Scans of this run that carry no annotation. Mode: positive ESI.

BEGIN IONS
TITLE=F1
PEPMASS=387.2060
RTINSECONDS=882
149.0186 100
224.8297 45
242.8398 26
219.8501 25
217.8559 23
191.8332 21
248.9024 20
172.8559 19
131.9258 18
243.7700 18
205.8576 18
227.8653 18
238.8514 18
261.1711 17
224.9066 17
269.8045 17
264.8568 16
279.7538 16
208.8779 16
243.9674 16
223.8464 16
231.8526 16
235.8352 15
251.8941 15
244.8442 15
286.8282 15
147.9405 15
213.1538 15
END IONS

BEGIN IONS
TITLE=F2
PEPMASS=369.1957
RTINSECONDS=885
227.1249 100
253.9971 96
240.0771 69
215.9729 63
329.8073 59
282.8619 54
212.0445 44
311.8647 42
254.0940 39
347.8183 38
328.8540 38
165.0866 37
275.8865 33
265.8555 32
169.9980 29
272.7976 29
291.8047 28
226.0597 28
307.1611 26
283.8711 26
328.1684 26
264.8501 26
260.8768 25
268.2602 25
293.8630 23
312.8857 23
195.9523 22
288.8925 21
END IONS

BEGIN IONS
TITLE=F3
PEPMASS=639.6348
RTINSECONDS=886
311.3121 100
329.3224 79
133.0457 30
309.1516 30
511.7767 29
313.2898 25
639.6285 25
171.1521 23
259.2451 23
312.3119 23
302.8152 22
273.2596 21
444.1036 20
127.0886 20
318.7928 20
225.0381 20
119.0307 19
135.0419 19
339.1903 19
336.7821 18
410.7235 18
429.6808 18
561.9999 18
605.4346 18
312.1700 17
388.2091 17
262.0282 17
190.1650 16
END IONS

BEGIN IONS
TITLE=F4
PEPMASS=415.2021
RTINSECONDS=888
372.1743 100
271.1526 92
336.1744 71
311.1578 71
240.0771 53
413.2693 52
225.0430 50
346.1792 50
338.1942 50
310.1582 49
246.8592 48
355.7999 48
296.1430 45
388.2091 45
311.8609 45
337.8069 45
373.1875 43
350.8581 43
209.1127 42
375.8987 41
329.1718 41
331.7767 40
373.7743 40
335.1909 39
400.1978 37
380.8306 35
335.8417 35
370.1906 35
END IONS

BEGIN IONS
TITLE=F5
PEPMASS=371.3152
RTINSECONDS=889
253.9956 100
368.3907 58
201.8612 56
283.8673 43
215.9738 41
257.8252 38
282.8590 37
226.0610 37
265.8570 36
275.8875 29
255.8284 28
212.0467 27
275.8393 26
250.8491 25
326.9043 25
253.0882 24
173.9814 24
258.8620 23
203.8996 22
309.8185 21
258.8866 21
260.8754 21
316.7953 21
331.8120 21
224.8456 21
328.0699 21
196.9622 20
312.8824 20
END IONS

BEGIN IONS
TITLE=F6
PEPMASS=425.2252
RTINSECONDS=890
169.9975 100
233.1726 95
131.9240 85
184.0120 81
242.7950 72
141.9545 68
224.1187 64
155.0653 56
172.8570 52
335.1882 47
167.0507 45
337.1863 44
113.9708 42
185.8893 40
346.1601 40
155.9828 40
168.0031 39
266.1646 39
226.0248 38
347.7971 37
160.9839 36
318.8133 35
198.0298 34
210.0529 34
323.9628 34
142.0020 33
266.8648 33
342.8084 33
END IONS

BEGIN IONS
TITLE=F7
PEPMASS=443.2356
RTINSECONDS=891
166.9385 100
149.9352 79
240.0781 73
318.9236 63
155.9823 56
266.8311 52
169.9963 49
274.7973 47
310.1563 47
184.0149 43
212.0461 43
297.7666 42
200.8634 38
226.0610 38
174.8754 37
281.8360 37
190.8707 35
291.7915 34
151.9324 33
186.8994 33
211.0269 32
248.8522 30
282.7387 30
332.7633 30
291.8640 30
387.1643 30
200.8354 29
227.0646 29
END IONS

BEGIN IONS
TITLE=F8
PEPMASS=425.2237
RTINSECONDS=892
131.9236 100
169.9977 76
184.0140 54
168.0052 52
212.0460 50
260.8369 46
310.1582 46
224.0343 46
155.9816 41
198.0278 40
260.9116 34
270.8898 34
260.8860 33
253.0864 32
292.7916 31
308.8054 31
156.0178 31
121.0583 30
127.9854 30
189.0123 29
334.1581 29
172.8584 29
225.8626 28
141.9554 28
173.8579 27
181.9971 27
364.7257 27
308.1444 27
END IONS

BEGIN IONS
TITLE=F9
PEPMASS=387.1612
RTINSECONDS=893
149.0179 100
167.0293 65
371.2280 44
283.8684 34
241.1761 33
310.1577 33
309.9376 32
330.8480 26
147.0603 26
302.0157 25
236.8302 24
326.8230 23
267.8551 22
343.8316 21
347.8195 20
129.0506 20
365.8692 20
369.2455 19
243.1947 19
265.8605 19
223.8669 19
348.8270 18
227.1252 18
345.8956 17
319.8507 17
328.8762 17
301.8116 17
346.0401 17
END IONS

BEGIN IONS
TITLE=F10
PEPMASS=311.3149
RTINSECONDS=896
185.8884 100
172.8575 77
162.8285 74
256.2621 61
203.9000 56
224.8307 49
168.8641 48
220.8396 40
190.8686 35
173.8657 34
190.8349 33
212.8658 32
189.9572 31
208.9403 29
143.0799 27
202.8670 26
210.8857 26
226.8261 26
164.8665 26
200.8523 25
197.8000 23
146.0899 23
115.9749 23
193.9423 22
204.0202 22
227.8791 22
235.8372 22
214.8913 21
END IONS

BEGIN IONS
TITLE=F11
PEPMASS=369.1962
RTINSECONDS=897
190.8681 100
253.9951 68
210.0041 59
132.9568 56
222.8514 55
237.8352 50
248.8309 48
193.8289 47
271.8729 47
212.0447 46
155.9816 45
174.9453 45
221.8684 45
185.8897 42
192.9558 42
299.1307 42
272.0087 42
237.8633 42
234.8564 41
226.8020 40
229.0209 40
244.9428 39
208.0631 39
248.8900 38
200.8744 36
121.0591 36
226.8471 36
214.8020 35
END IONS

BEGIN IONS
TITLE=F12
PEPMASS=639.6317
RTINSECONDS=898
639.6323 100
329.3226 20
605.4293 10
311.3108 7
507.3205 7
606.4309 6
405.3188 5
330.3247 4
385.3329 3
572.7089 3
387.8906 3
630.4507 3
371.3151 2
339.1933 2
535.5842 2
517.0555 2
535.6749 2
536.7015 2
554.8863 2
623.4455 2
620.0244 2
624.4439 2
372.3224 2
534.7734 2
278.2416 2
403.3489 2
462.5449 2
149.0389 2
END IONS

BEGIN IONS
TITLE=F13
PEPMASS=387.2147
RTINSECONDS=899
149.0181 100
169.9972 18
129.0485 18
230.8891 12
255.8287 12
235.8695 10
292.0135 10
236.0717 9
236.8311 9
266.9040 9
251.8311 9
251.7888 8
304.7950 8
254.0004 8
149.9378 8
286.8195 8
212.9562 8
276.8715 8
167.0083 8
209.9725 8
305.1537 8
235.9462 7
254.8271 7
257.8275 7
210.0656 7
223.0468 7
287.0172 7
308.8661 7
END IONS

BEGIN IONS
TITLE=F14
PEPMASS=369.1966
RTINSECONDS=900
227.1248 100
253.9959 38
329.8074 37
268.1096 34
215.9744 32
283.8646 27
311.8633 26
312.8587 24
310.1574 24
226.0627 24
165.0862 23
282.8578 21
331.1108 21
327.8503 21
212.0453 20
240.0795 19
308.1452 19
313.8024 18
328.1682 18
326.0723 17
315.8082 17
346.0818 17
268.8536 16
310.8412 16
257.8262 15
306.8441 15
259.8927 15
265.8583 15
END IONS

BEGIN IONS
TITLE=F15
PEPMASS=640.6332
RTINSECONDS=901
640.6339 100
329.3215 20
311.3118 17
605.4302 10
507.3204 9
508.3218 8
606.4324 6
133.0443 5
406.3241 5
405.3261 5
312.3145 4
371.3165 4
149.0398 4
330.3254 4
607.4266 3
256.2604 3
528.9055 3
534.7124 3
455.8863 3
503.0923 3
608.4336 3
350.9086 3
465.6992 3
581.7589 3
598.9801 3
586.6482 3
623.4418 3
398.7991 3
END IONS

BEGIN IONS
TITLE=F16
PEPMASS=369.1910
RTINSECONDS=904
215.9742 100
253.9954 100
227.1257 61
250.8492 44
198.0283 43
248.8550 38
327.0733 38
184.0139 36
169.9993 35
240.0787 33
212.0456 33
283.8665 33
192.9570 32
302.8559 31
202.9501 29
291.8042 28
313.7978 27
129.0480 27
216.0272 26
244.7880 26
226.0607 25
309.8718 25
273.8396 24
291.8495 24
289.8126 22
329.8026 22
239.9370 21
284.8540 21
END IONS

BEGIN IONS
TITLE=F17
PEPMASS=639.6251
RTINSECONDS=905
311.3118 100
329.3229 84
283.2783 33
213.1998 24
312.3139 24
119.0287 23
171.1511 22
135.0236 21
318.7917 21
185.1697 20
313.2923 18
507.3211 18
227.2158 17
133.0438 17
245.2258 16
412.7762 15
157.1372 14
605.4169 14
313.3225 13
189.1642 13
128.1456 12
472.7265 12
212.0450 12
256.9061 12
606.4241 12
508.3193 12
242.2358 11
179.1227 11
END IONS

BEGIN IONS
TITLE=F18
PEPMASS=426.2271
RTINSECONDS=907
310.1589 100
338.1881 49
169.9988 49
311.1596 41
233.1730 34
226.0607 33
266.1690 31
387.2067 28
155.9806 26
424.4549 25
308.1644 23
188.0085 21
370.1998 21
198.0299 20
296.1424 19
268.1085 19
405.2163 18
298.8495 17
149.0396 17
327.8479 17
212.0464 17
335.1884 17
369.1978 17
232.8772 17
239.2358 15
168.0008 15
224.1176 15
308.7639 15
END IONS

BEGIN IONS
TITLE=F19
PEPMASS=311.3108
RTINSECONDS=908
256.2603 100
213.8965 80
162.8291 69
185.8897 69
190.8666 55
164.8672 54
237.8763 47
254.8646 47
219.1723 46
166.9476 46
226.8272 46
212.8662 40
203.9001 39
245.8918 37
200.8634 35
220.1746 34
210.8721 32
172.8583 31
178.8432 30
209.8679 29
195.9541 29
224.8288 28
220.8790 28
127.0816 27
239.8864 26
224.8702 26
168.8608 25
191.1207 25
END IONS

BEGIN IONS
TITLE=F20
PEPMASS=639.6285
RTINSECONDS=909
639.6312 100
507.3180 10
329.3226 9
605.4294 9
311.3125 8
606.4318 7
387.3102 4
607.4291 4
508.3224 4
133.0434 3
616.9763 3
330.3267 3
623.4366 3
454.7127 2
405.3188 2
463.1207 2
312.3114 2
595.0212 2
509.3225 2
606.6643 2
596.0103 2
580.1416 2
371.3148 2
406.3226 2
563.7426 2
529.0057 2
167.1760 2
310.1552 2
END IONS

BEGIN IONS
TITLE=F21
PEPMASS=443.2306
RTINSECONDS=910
310.1574 100
311.1599 69
424.1820 63
405.1756 61
399.1992 59
387.1633 58
423.1846 48
375.2128 47
403.2051 46
336.1772 46
254.0938 45
397.2303 43
312.1645 42
357.2029 41
402.2083 41
402.7523 41
269.1181 39
369.2014 37
386.8078 37
212.0434 37
311.8534 35
335.1866 34
406.1426 34
425.1829 34
320.8992 34
441.2978 34
324.7576 33
403.1762 33
END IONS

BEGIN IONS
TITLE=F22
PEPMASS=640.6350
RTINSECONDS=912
640.6353 100
329.3217 26
605.4282 24
507.3183 20
311.3119 12
606.4326 10
607.4272 9
508.3221 7
371.3157 6
405.3245 6
330.3270 4
388.3159 4
527.3297 4
331.3168 3
623.4416 3
312.3137 3
624.4402 3
625.0312 3
502.7128 3
239.2330 3
313.3032 3
526.3314 3
576.7014 3
593.6710 3
385.8240 3
504.8770 3
603.0552 3
458.7310 3
END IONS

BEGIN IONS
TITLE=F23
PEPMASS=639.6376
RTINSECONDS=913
639.6311 100
605.4295 11
507.3182 11
329.3213 7
311.3129 7
606.4291 6
468.1656 5
371.3156 5
508.3168 4
387.3111 3
607.4266 3
330.3239 3
405.3194 3
312.3138 2
338.1893 2
509.3148 2
623.4398 2
612.4448 2
555.7446 2
552.6727 2
592.7438 2
521.6556 2
436.9290 2
578.8043 2
579.6297 2
539.7612 2
576.0826 2
603.6113 1
END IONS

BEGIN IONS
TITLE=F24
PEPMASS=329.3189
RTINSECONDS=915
249.8291 100
190.9276 99
209.8264 97
227.8807 90
164.8242 72
208.8807 70
200.8644 60
235.8833 57
263.9073 56
217.8093 54
273.8769 54
172.9714 53
245.7976 53
270.2747 52
208.8341 52
185.8879 50
238.8740 50
199.8534 48
235.8343 48
160.9589 48
227.1976 48
181.0981 46
190.8685 46
207.8721 45
246.7907 45
285.8498 45
145.9616 45
146.0920 44
END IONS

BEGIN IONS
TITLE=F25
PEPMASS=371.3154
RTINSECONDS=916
368.3839 100
253.9970 80
192.9585 71
202.9537 71
243.8518 71
113.9568 66
169.9987 65
168.0046 64
218.8600 60
282.1203 60
244.7881 59
215.9752 56
211.1400 55
214.8685 55
241.8680 55
214.8260 55
208.8329 53
241.0039 52
256.2627 51
248.8325 49
140.9813 46
230.8826 46
265.8523 46
251.8335 45
228.2266 45
165.8314 44
224.8295 44
142.0011 43
END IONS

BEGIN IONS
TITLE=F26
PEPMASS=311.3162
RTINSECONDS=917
185.8887 100
164.8687 90
237.8767 85
256.2597 57
164.8237 43
272.8766 43
203.9000 41
149.9354 39
250.7782 38
233.8428 38
225.8393 36
208.8341 35
221.9115 34
190.8712 33
208.8813 33
250.8985 33
219.9994 30
136.9160 30
268.9071 29
220.9026 29
143.9446 28
175.1425 28
308.2918 28
176.9666 27
218.8472 27
224.0288 27
133.0524 26
161.0920 26
END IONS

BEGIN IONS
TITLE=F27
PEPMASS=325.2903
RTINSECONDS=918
200.8640 100
279.0919 100
207.8266 86
215.8629 78
172.8576 72
162.8282 65
192.8335 44
190.8355 42
242.7963 40
213.0856 39
174.9880 34
145.0151 33
221.9127 30
255.8842 30
199.7990 29
219.0527 29
244.7912 29
245.8888 28
162.9102 28
199.1645 28
215.8113 27
207.9522 27
223.0701 27
188.0554 26
218.8034 26
235.8338 26
155.0295 25
182.8346 25
END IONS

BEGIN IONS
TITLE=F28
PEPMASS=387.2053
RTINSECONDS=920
149.0187 100
129.0498 43
167.0292 39
371.2000 33
267.8542 26
282.2778 26
224.8282 25
273.8374 25
173.9789 23
310.1678 22
355.7983 22
307.9964 22
328.0696 22
268.1041 21
296.0655 21
167.1017 20
357.7195 19
258.0082 19
345.8433 19
149.9325 18
265.8628 18
221.0209 18
294.8538 18
283.8230 18
293.9020 18
254.0919 18
307.0321 17
325.2875 17
END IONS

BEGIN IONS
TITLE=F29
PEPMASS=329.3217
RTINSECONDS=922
270.2747 100
217.8051 77
227.8788 67
201.9532 59
247.8814 58
209.8258 56
200.8522 56
246.7888 49
175.9322 48
213.8639 47
166.9740 44
185.8877 44
187.8681 44
244.7915 44
180.9048 43
236.8352 43
262.8043 41
189.8577 39
164.8686 38
246.8591 37
165.0086 36
188.9250 36
142.0145 35
206.9425 35
162.8697 34
143.9986 34
189.1614 33
144.8621 32
END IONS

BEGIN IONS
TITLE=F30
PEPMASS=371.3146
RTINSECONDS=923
198.0294 100
368.3892 100
253.9949 97
165.0862 86
215.9753 83
212.0449 75
257.9455 61
251.8857 60
291.8191 58
249.8599 54
283.8699 53
281.8666 51
169.9984 50
272.8306 48
227.1239 47
238.0610 46
225.9979 44
198.0020 44
201.8586 43
369.3918 43
258.9538 42
328.0722 42
275.8907 41
255.8283 40
226.0621 39
268.1066 39
331.8135 39
224.1168 39
END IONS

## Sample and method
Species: Aspergillus nidulans
Acquired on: impact II
Medium: AF6
Strain: FGSC A4
Method: Bruker impact II
Study: Aspergillus nidulans FGSC A4 in different media
Tags: Aspergillus nidulans FGSC A4, Aspergillus
MassIVE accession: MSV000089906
